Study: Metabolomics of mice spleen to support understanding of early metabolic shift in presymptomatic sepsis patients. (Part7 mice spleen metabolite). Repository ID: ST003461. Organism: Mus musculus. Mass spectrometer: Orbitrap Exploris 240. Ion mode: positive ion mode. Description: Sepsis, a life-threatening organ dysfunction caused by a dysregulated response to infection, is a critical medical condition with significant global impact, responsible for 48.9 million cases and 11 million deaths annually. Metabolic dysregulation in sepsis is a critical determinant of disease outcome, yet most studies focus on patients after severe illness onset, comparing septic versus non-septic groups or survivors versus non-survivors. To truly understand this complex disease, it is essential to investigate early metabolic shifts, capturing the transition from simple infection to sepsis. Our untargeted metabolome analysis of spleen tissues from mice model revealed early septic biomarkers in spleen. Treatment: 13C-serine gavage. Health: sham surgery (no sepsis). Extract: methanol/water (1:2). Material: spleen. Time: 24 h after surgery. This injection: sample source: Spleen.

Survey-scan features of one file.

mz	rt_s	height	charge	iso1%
132.958	11	2.2e6	1	2
150.969	11	1.0e6	1	2
191.972	11	3.4e5	-	-
104.963	11	3.0e5	-	-
117.959	11	1.5e6	-	-
79.956	12	4.8e5	-	-
173.029	14	2.6e5	-	-
159.013	16	8.0e5	-	-
431.819	18	4.5e5	1	18
118.086	21	8.5e5	-	-
118.086	40	8.6e5	-	-
462.825	40	2.9e5	1	19
89.964	51	6.9e5	-	-
135.969	51	4.1e5	-	-
263.889	51	2.5e5	1	6
264.873	52	3.0e5	1	6
117.959	54	1.6e6	1	3
204.220	54	2.0e6	1	11
307.143	54	1.6e6	1	11
265.145	54	1.5e6	1	11
449.078	54	1.4e6	1	19
302.140	54	8.3e5	-	-
256.134	54	8.0e5	-	-
259.143	54	5.7e5	-	-
293.119	55	1.4e6	1	13
112.112	55	1.3e6	1	8
217.239	55	4.3e5	-	-
73.969	55	3.9e5	-	-
85.089	55	2.6e5	-	-
301.152	55	2.5e5	-	-
75.092	57	8.3e5	-	-
246.090	57	6.0e5	1	7
208.087	58	8.8e5	1	9
147.163	58	6.1e5	1	8
160.181	58	5.4e5	1	7
218.186	58	3.8e5	1	10
118.086	59	8.4e5	-	-
248.090	60	2.9e5	1	10
216.951	60	9.9e5	1	11
130.965	60	9.5e5	-	-
218.984	60	9.2e5	1	25
105.003	60	8.3e5	1	13
234.961	60	5.9e5	1	13
114.988	60	5.9e5	1	10
102.970	60	4.7e5	-	-
232.999	60	4.6e5	-	-
68.982	60	4.6e5	-	-
275.208	60	4.6e5	1	12
148.976	60	4.5e5	-	-
121.016	60	3.3e5	-	-
147.014	60	3.1e5	-	-
120.020	60	2.9e5	1	8
80.049	60	2.5e5	-	-
86.993	61	1.5e6	1	12
89.107	61	1.3e6	1	5
132.998	61	9.3e5	1	2
248.900	61	3.1e5	-	-
232.923	61	3.1e5	1	13
284.172	63	6.0e5	-	-
627.201	63	4.2e5	-	-
113.090	64	3.6e5	-	-
247.038	64	2.7e5	-	-
191.077	64	1.8e6	-	-
298.187	64	1.5e6	1	14
95.060	64	8.3e5	-	-
84.081	64	7.4e5	-	-
164.930	64	4.5e5	-	-
226.951	64	2.6e5	-	-
258.899	65	1.9e6	-	-
185.069	65	1.9e6	-	-
180.904	65	1.8e6	-	-
276.871	65	6.0e5	-	-
272.101	65	4.1e5	-	-
142.948	65	3.5e5	-	-
320.975	65	2.7e5	-	-
156.042	65	2.5e5	-	-
268.855	65	2.5e5	-	-
298.993	66	6.9e5	-	-
179.982	66	6.6e5	-	-
120.966	66	5.1e5	-	-
341.170	66	4.8e5	-	-
283.019	66	4.0e5	-	-
242.090	66	3.9e5	-	-
76.039	66	2.1e6	-	-
261.156	66	1.6e6	-	-
204.134	66	1.2e6	1	8
234.145	66	1.1e6	1	12
243.026	66	7.0e5	-	-
261.037	66	3.9e5	-	-
129.102	66	3.4e5	-	-
230.161	66	3.4e5	-	-
109.028	66	3.3e5	-	-
198.097	67	1.9e6	-	-
161.128	67	1.6e6	-	-
170.092	67	8.3e5	-	-
155.043	67	2.7e5	-	-
88.039	68	2.3e6	-	-
116.034	68	1.3e6	-	-
108.011	68	1.1e6	-	-
148.004	68	8.2e5	-	-
87.055	68	7.7e5	-	-
163.978	68	7.2e5	-	-
74.024	68	7.2e5	-	-
196.968	68	5.3e5	-	-
127.021	68	4.0e5	-	-
157.074	68	3.6e5	-	-
86.096	68	1.6e6	-	-
113.000	68	1.5e6	-	-
185.071	68	9.8e5	-	-
193.082	68	9.7e5	-	-
216.063	69	1.9e6	-	-
222.029	69	1.8e6	-	-
117.959	69	1.1e6	-	-
262.176	69	8.5e5	-	-
206.055	69	8.0e5	-	-
125.000	69	7.1e5	-	-
401.216	69	5.2e5	-	-
198.053	69	4.8e5	-	-
445.206	69	4.1e5	-	-
283.998	69	3.0e5	-	-
220.093	70	2.0e6	1	8
189.980	70	4.6e5	-	-
203.066	70	4.0e5	-	-
272.089	70	3.9e5	-	-
110.027	70	3.1e5	-	-
258.049	70	2.8e5	-	-
201.124	70	2.8e5	-	-
262.151	70	2.0e6	-	-
163.071	70	1.3e6	-	-
270.120	70	6.1e5	-	-
258.144	70	4.0e5	-	-
250.122	71	2.2e6	-	-
289.162	71	7.2e5	-	-
116.070	71	5.4e5	-	-
248.088	71	4.7e5	-	-
209.103	71	4.6e5	-	-
326.108	71	2.9e5	-	-
102.055	72	2.3e6	1	4
203.223	72	2.0e6	-	-
117.959	72	1.2e6	-	-
358.185	72	9.8e5	-	-
159.076	72	5.0e5	-	-
129.139	72	3.4e5	-	-
116.071	72	2.2e6	-	-
280.092	72	1.7e6	1	14
158.092	72	1.7e6	1	6
176.116	72	1.4e6	-	-
221.077	72	1.4e6	-	-
247.058	72	1.1e6	-	-
204.098	72	6.6e5	-	-
157.108	72	6.4e5	-	-
275.043	72	3.0e5	-	-
157.170	73	2.6e6	1	7
191.066	73	1.0e6	-	-
284.135	73	9.2e5	-	-
283.110	73	8.4e5	-	-
247.985	73	7.6e5	-	-
533.258	73	4.9e5	-	-
76.076	73	4.2e5	-	-
173.056	73	3.2e5	-	-
140.143	73	2.9e5	-	-
153.092	73	2.9e5	-	-
271.104	73	2.7e5	-	-
358.035	73	2.6e5	-	-
84.044	74	1.8e6	1	4
198.097	74	9.8e5	-	-
332.193	74	8.3e5	-	-
198.124	74	6.4e5	-	-
124.087	74	6.2e5	-	-
166.114	74	3.7e5	-	-
207.098	74	2.0e6	1	11
270.120	74	6.4e5	-	-
234.108	75	1.4e6	1	12
180.105	75	1.3e6	-	-
290.146	75	6.1e5	-	-
160.097	75	5.4e5	-	-
144.102	76	1.7e6	-	-
249.072	76	9.8e5	-	-
122.027	76	5.3e5	-	-
84.081	76	3.4e5	-	-
289.162	76	1.3e6	1	12
105.104	76	1.1e6	-	-
180.087	76	6.6e5	1	11
203.086	76	4.4e5	-	-
243.183	76	4.0e5	-	-
145.050	76	3.7e5	-	-
244.093	76	3.5e5	-	-
85.028	76	3.4e5	-	-
203.053	77	1.0e6	-	-
205.082	77	8.3e5	-	-
303.178	77	7.9e5	-	-
219.027	77	5.9e5	-	-
285.119	77	4.3e5	-	-
235.165	77	3.7e5	-	-
310.113	77	2.5e5	-	-
217.082	78	5.1e5	-	-
176.103	78	3.6e5	-	-
244.165	78	6.1e5	-	-
166.053	78	5.5e5	-	-
363.235	78	5.3e5	-	-
189.087	78	3.8e5	-	-
233.063	78	3.2e5	-	-
247.153	79	4.3e5	-	-
173.042	79	4.0e5	-	-
318.202	79	3.2e5	-	-
198.089	80	2.1e6	1	6
204.098	80	9.4e5	1	8
203.223	80	7.7e5	-	-
186.087	80	7.5e5	-	-
262.103	80	7.1e5	1	12
187.071	80	6.5e5	1	7
208.653	80	2.6e5	-	-
204.087	80	1.9e6	1	9
113.000	80	1.8e6	-	-
187.037	80	1.8e6	-	-
184.073	80	1.5e6	1	5
201.087	80	1.3e6	-	-
235.092	80	1.0e6	1	9
222.097	80	8.6e5	-	-
159.076	80	8.4e5	1	8
244.079	80	7.5e5	-	-
186.076	80	7.4e5	1	10
240.095	80	6.0e5	-	-
260.053	80	5.9e5	-	-
256.069	80	4.3e5	-	-
138.055	80	3.4e5	-	-
199.069	80	3.1e5	-	-
168.066	80	3.0e5	-	-
126.055	80	2.7e5	-	-
200.103	80	2.6e5	-	-
104.071	81	1.7e6	-	-
87.044	82	1.3e6	-	-
110.071	82	1.3e6	-	-
86.060	82	6.8e5	-	-
370.074	82	5.5e5	1	15
89.964	82	5.0e5	-	-
290.146	82	1.1e6	-	-
191.102	83	1.1e6	-	-
69.137	83	8.5e5	-	-
172.166	83	7.8e5	-	-
173.092	83	4.7e5	-	-
111.148	83	4.0e5	-	-
275.135	84	2.4e6	1	10
202.078	84	1.7e6	1	12
102.091	84	1.4e6	-	-
163.110	84	8.3e5	-	-
85.028	84	8.0e5	-	-
332.274	84	8.0e5	-	-
257.124	84	5.1e5	-	-
203.086	84	4.2e5	-	-
88.076	84	4.1e5	-	-
120.065	84	3.4e5	-	-
188.176	84	2.3e6	-	-
69.045	84	1.2e6	-	-
245.077	84	1.1e6	-	-
263.087	84	1.0e6	-	-
247.042	85	7.4e5	-	-
263.016	85	3.0e5	-	-
224.076	85	2.9e5	-	-
289.187	86	1.5e6	-	-
117.959	86	1.4e6	-	-
177.087	86	1.3e6	-	-
237.054	86	3.3e5	-	-
390.210	86	3.1e5	-	-
205.082	87	1.7e6	1	8
278.128	87	1.2e6	-	-
221.113	87	1.2e6	-	-
391.182	87	9.6e5	1	19
382.182	87	4.6e5	-	-
230.113	87	3.3e5	1	12
337.161	88	1.1e6	1	13
71.069	88	7.9e5	-	-
222.097	88	6.7e5	1	10
215.995	88	6.5e5	-	-
183.074	88	4.1e5	-	-
276.155	88	3.0e5	-	-
276.119	88	4.1e5	-	-
262.103	88	3.6e5	-	-
285.053	88	3.0e5	-	-
120.066	89	2.5e6	1	6
137.071	89	7.5e5	-	-
204.087	90	8.2e5	1	10
244.079	90	4.4e5	-	-
138.055	90	6.1e5	-	-
186.076	90	5.3e5	1	12
247.042	90	4.0e5	-	-
69.045	91	4.9e5	-	-
447.068	91	2.6e5	-	-
224.113	92	1.5e6	1	8
206.102	92	4.1e5	-	-
102.055	93	1.8e6	1	6
187.071	93	1.3e6	-	-
205.082	93	1.1e6	1	8
133.074	93	7.2e5	-	-
144.102	93	5.9e5	-	-
162.956	93	5.7e5	-	-
377.203	93	5.6e5	-	-
375.224	93	5.6e5	-	-
278.128	93	5.2e5	-	-
252.163	93	5.1e5	-	-
87.055	93	5.1e5	-	-
248.124	93	4.9e5	-	-
262.103	93	4.8e5	-	-
235.092	93	4.8e5	-	-
130.086	93	4.7e5	-	-
130.050	93	4.7e5	-	-
194.048	93	4.6e5	-	-
190.132	93	4.4e5	-	-
221.113	93	4.2e5	-	-
129.102	93	4.0e5	-	-
172.108	93	4.0e5	-	-
201.632	93	3.8e5	-	-
248.160	93	3.7e5	-	-
333.188	93	3.5e5	-	-
275.171	93	3.4e5	-	-
88.039	93	3.0e5	-	-
134.027	93	2.9e5	-	-
428.176	93	2.6e5	-	-
252.144	93	2.5e5	-	-
244.165	93	2.7e6	-	-
148.060	93	2.5e6	-	-
231.097	93	2.3e6	-	-
227.114	93	1.6e6	-	-
200.103	93	1.6e6	1	9
276.192	93	1.2e6	-	-
272.172	93	8.7e5	-	-
250.086	93	5.0e5	-	-
173.092	93	4.5e5	-	-
74.060	93	4.0e5	-	-
143.082	93	3.0e5	-	-
210.061	94	2.4e6	1	7
244.129	94	1.0e6	-	-
237.135	94	7.0e5	1	14
156.077	94	7.0e5	-	-
215.016	95	5.3e5	1	8
260.197	95	4.8e5	-	-
193.064	95	3.9e5	-	-
126.022	95	2.6e5	-	-
283.169	97	5.5e5	2	27
186.106	97	4.5e5	-	-
223.075	97	2.5e5	-	-
277.103	97	1.9e6	1	11
259.092	97	1.4e6	1	12
84.044	98	1.0e6	1	4
80.049	98	3.9e5	-	-
217.118	99	1.3e6	1	9
288.228	100	1.3e6	1	16
535.236	100	3.2e5	1	19
217.068	100	2.8e5	-	-
260.172	102	8.6e5	1	10
275.171	102	5.8e5	1	10
377.214	102	2.5e5	-	-
89.964	103	5.7e5	-	-
248.160	104	2.6e6	1	11
74.096	105	1.6e6	1	5
127.073	105	2.6e5	-	-
302.067	105	6.7e5	-	-
204.147	105	6.6e5	-	-
73.969	105	3.7e5	-	-
147.076	107	2.1e6	-	-
90.055	107	1.3e6	1	4
133.061	107	3.2e5	-	-
169.058	107	2.8e5	-	-
215.103	107	2.5e5	-	-
173.092	107	5.7e5	1	8
414.143	107	3.2e5	-	-
402.669	108	5.1e5	2	46
250.809	108	5.0e5	3	32
218.011	109	8.9e5	-	-
289.084	109	7.0e5	-	-
406.163	109	6.6e5	-	-
405.155	109	6.2e5	-	-
235.119	109	4.5e5	1	12
353.054	109	2.6e5	-	-
290.182	110	1.0e6	1	12
347.199	110	8.6e5	2	34
204.098	111	1.2e6	1	7
187.071	111	8.4e5	1	8
159.076	111	8.3e5	1	7
199.069	111	7.3e5	-	-
145.061	111	3.9e5	-	-
540.835	111	3.7e5	2	63
431.236	111	3.6e5	-	-
226.080	111	3.2e5	-	-
348.085	111	3.0e5	-	-
73.969	111	2.9e5	-	-
170.045	111	2.7e5	-	-
231.145	111	1.1e6	2	18
317.193	111	9.5e5	1	12
90.055	111	8.1e5	-	-
461.283	111	2.5e5	-	-
265.112	112	1.9e6	1	14
80.049	112	1.7e6	1	5
287.117	112	6.3e5	1	12
89.964	112	4.1e5	-	-
122.071	112	3.1e5	-	-
222.112	113	1.1e6	1	13
289.187	113	8.8e5	-	-
245.113	114	1.1e6	1	12
417.198	114	7.2e5	1	19
